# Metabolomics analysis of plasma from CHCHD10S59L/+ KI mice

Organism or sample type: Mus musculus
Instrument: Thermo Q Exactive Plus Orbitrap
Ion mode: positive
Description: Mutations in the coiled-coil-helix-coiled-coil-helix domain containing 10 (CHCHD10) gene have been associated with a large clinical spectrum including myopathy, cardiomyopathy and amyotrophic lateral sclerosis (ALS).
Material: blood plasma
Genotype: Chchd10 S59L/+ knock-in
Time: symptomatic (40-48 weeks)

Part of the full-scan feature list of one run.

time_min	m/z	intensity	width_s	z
1.39	340.213	6.6e5	8	-
1.39	129.070	5.3e5	8	-
1.39	245.060	5.2e5	3	-
1.39	500.379	4.9e5	4	-
1.39	100.113	2.4e6	2	-
1.39	590.428	2.4e6	2	1
1.39	355.260	2.1e6	3	-
1.39	739.540	2.0e6	1	2
1.39	775.570	1.8e6	2	2
1.39	724.534	1.7e6	2	2
1.39	614.486	1.6e6	2	1
1.39	171.115	1.5e6	3	-
1.39	637.471	1.5e6	3	2
1.39	768.562	1.5e6	3	2
1.39	710.518	1.3e6	3	2
1.39	283.239	1.3e6	2	-
1.39	826.603	1.1e6	1	2
1.39	595.774	1.0e6	2	3
1.39	337.250	1.0e6	3	-
1.39	790.574	9.9e5	2	2
1.39	557.414	9.8e5	3	-
1.39	586.435	9.6e5	2	-
1.39	702.519	9.2e5	3	2
1.39	658.512	8.8e5	2	-
1.39	654.148	8.6e5	2	-
1.39	238.064	8.3e5	2	-
1.39	227.128	7.8e5	8	-
1.39	833.609	6.8e5	3	-
1.39	558.347	6.7e5	3	-
1.39	322.239	6.3e5	2	-
1.39	630.132	6.3e5	2	3
1.39	102.092	6.0e5	5	-
1.39	178.123	6.0e5	7	-
1.39	674.002	5.4e5	2	-
1.39	579.428	5.3e5	3	-
1.39	819.595	5.2e5	2	-
1.39	324.266	5.0e5	3	-
1.39	484.385	4.5e5	2	-
1.39	296.223	4.3e5	3	-
1.39	263.201	2.7e6	2	-
1.39	255.175	2.5e6	2	-
1.39	600.470	2.1e6	2	1
1.39	746.547	2.0e6	3	2
1.39	695.514	2.0e6	2	1
1.39	307.239	1.9e6	3	-
1.39	115.055	1.9e6	2	-
1.39	540.448	1.8e6	2	1
1.39	804.589	1.8e6	2	2
1.39	251.186	1.8e6	2	-
1.39	717.527	1.7e6	3	2
1.39	383.292	1.5e6	2	-
1.39	245.191	1.2e6	3	-
1.39	761.553	1.1e6	2	2
1.39	608.449	1.1e6	3	2
1.39	247.206	1.1e6	3	-
1.39	379.260	1.1e6	3	-
1.39	619.793	1.0e6	2	-
1.39	161.096	9.7e5	4	-
1.39	546.310	9.5e5	2	-
1.39	591.102	9.5e5	3	3
1.39	581.098	9.3e5	3	-
1.39	80.050	8.9e5	4	-
1.39	576.426	8.8e5	3	3
1.39	644.979	8.4e5	2	-
1.39	630.964	7.8e5	2	-
1.39	537.731	7.7e5	2	-
1.39	157.134	7.5e5	1	-
1.39	600.780	7.2e5	3	-
1.39	678.481	7.2e5	2	-
1.39	684.564	7.0e5	2	-
1.39	562.085	6.8e5	3	-
1.39	856.126	6.0e5	2	-
1.39	265.253	4.8e5	3	-
1.39	385.271	4.4e5	4	-
1.40	313.250	2.6e6	3	1
1.40	666.492	1.8e6	2	2
1.40	264.233	1.5e6	2	-
1.40	615.457	1.4e6	3	2
1.40	629.796	1.2e6	2	-
1.40	610.450	1.1e6	3	-
1.40	571.754	9.3e5	3	-
1.40	110.097	8.7e5	6	-
1.40	731.541	8.5e5	3	-
1.40	328.269	7.3e5	2	-
1.40	542.404	6.5e5	2	-
1.40	113.060	4.6e5	5	-
1.40	438.299	4.4e5	1	-
1.40	223.053	2.0e6	2	-
1.40	403.295	1.1e6	3	-
1.40	375.263	9.6e5	3	-
1.40	225.050	7.6e5	2	-
1.40	261.186	5.9e5	3	-
1.40	361.248	5.7e5	2	-
1.40	760.560	4.4e5	2	-
1.41	322.202	2.5e6	9	-
1.41	295.239	1.9e6	2	1
1.41	363.227	1.6e6	9	-
1.41	250.217	8.8e5	3	-
1.41	644.497	8.1e5	3	-
1.41	564.321	7.2e5	2	-
1.41	123.100	5.4e5	4	-
1.41	335.232	4.2e5	2	-
1.41	383.303	1.7e6	11	1
1.41	193.144	9.9e5	3	-
1.41	258.186	7.4e5	3	-
1.41	317.063	6.8e5	5	-
1.41	357.276	5.8e5	3	-
1.41	596.443	5.8e5	2	-
1.41	485.291	5.0e5	3	-
1.42	276.197	1.9e6	4	1
1.42	227.176	1.8e6	3	-
1.42	259.170	1.6e6	3	-
1.42	248.202	1.4e6	3	-
1.42	363.265	6.2e5	4	-
1.42	157.106	6.2e5	4	-
1.42	228.196	4.7e5	7	-
1.42	217.192	4.3e5	5	-
1.42	117.092	3.6e5	2	-
1.42	397.271	1.4e6	4	1
1.42	244.155	1.3e6	9	-
1.42	277.181	1.2e6	4	-
1.42	336.229	6.8e5	3	-
1.42	287.165	4.9e5	3	-
1.42	211.114	4.6e5	3	-
1.42	506.396	4.5e5	2	-
1.42	241.192	4.3e5	5	-
1.42	137.071	3.9e5	4	-
1.42	434.268	3.8e5	2	-
1.43	144.102	2.5e6	6	1
1.43	139.076	1.6e6	8	-
1.43	400.154	1.4e6	10	-
1.43	371.255	5.3e5	2	-
1.43	106.066	3.7e5	6	-
1.43	349.190	7.0e5	5	-
1.43	182.986	6.7e5	5	-
1.43	369.287	6.6e5	9	-
1.43	188.071	5.7e5	7	-
1.43	402.151	4.9e5	3	-
1.43	104.046	4.4e5	5	-
1.43	207.077	4.0e5	3	-
1.43	722.507	3.9e5	2	-
1.43	410.268	3.6e5	4	-
1.43	248.112	3.6e5	5	-
1.43	127.076	1.2e6	4	-
1.44	151.076	9.7e5	6	-
1.44	362.214	7.3e5	5	-
1.44	147.052	4.9e5	6	-
1.44	69.071	4.1e5	5	-
1.44	81.071	2.6e6	3	-
1.44	247.108	1.6e6	6	-
1.44	377.185	4.5e5	3	-
1.44	141.959	3.8e5	5	-
1.45	130.025	5.6e5	5	-
1.45	233.186	1.2e6	5	-
1.45	195.123	3.9e5	3	-
1.45	275.165	3.7e5	8	-
1.46	67.055	1.6e6	3	-
1.46	299.234	1.3e6	3	1
1.46	310.202	1.6e6	4	-
1.47	365.185	4.2e5	5	-
1.47	103.055	1.1e6	6	-
1.47	292.192	9.6e5	13	-
1.47	206.082	9.1e5	5	-
1.47	276.164	6.3e5	10	-
1.47	253.088	5.0e5	3	-
1.48	131.050	2.5e6	5	-
1.48	323.207	7.6e5	8	-
1.48	468.380	6.1e5	3	-
1.48	201.103	5.9e5	6	-
1.48	205.098	3.9e5	6	-
1.48	343.260	2.1e6	6	1
1.48	130.066	6.8e5	6	-
1.48	365.243	5.9e5	5	-
1.49	208.097	2.5e6	6	1
1.49	128.107	1.3e6	9	-
1.49	213.095	8.8e5	10	-
1.49	289.032	3.7e5	7	-
1.50	144.110	6.5e5	8	-
1.50	265.165	7.8e5	5	-
1.50	125.060	7.2e5	10	-
1.50	86.097	5.7e5	5	-
1.51	315.192	7.3e5	9	-
1.51	297.145	4.7e5	4	-
1.51	194.082	2.1e6	3	-
1.51	192.048	2.0e6	8	1
1.51	76.040	1.9e6	4	-
1.51	209.075	1.7e6	8	-
1.51	72.045	6.5e5	12	-
1.51	162.055	5.4e5	3	-
1.51	233.093	5.3e5	6	-
1.51	186.113	1.5e6	9	1
1.51	142.087	8.7e5	13	-
1.51	168.102	8.5e5	9	-
1.51	617.182	4.5e5	5	-
1.53	616.179	1.1e6	5	-
1.53	775.569	4.7e5	3	-
1.53	113.035	4.0e5	3	-
1.53	120.081	1.6e6	5	-
1.53	196.061	1.1e6	4	-
1.53	325.096	4.3e5	4	-
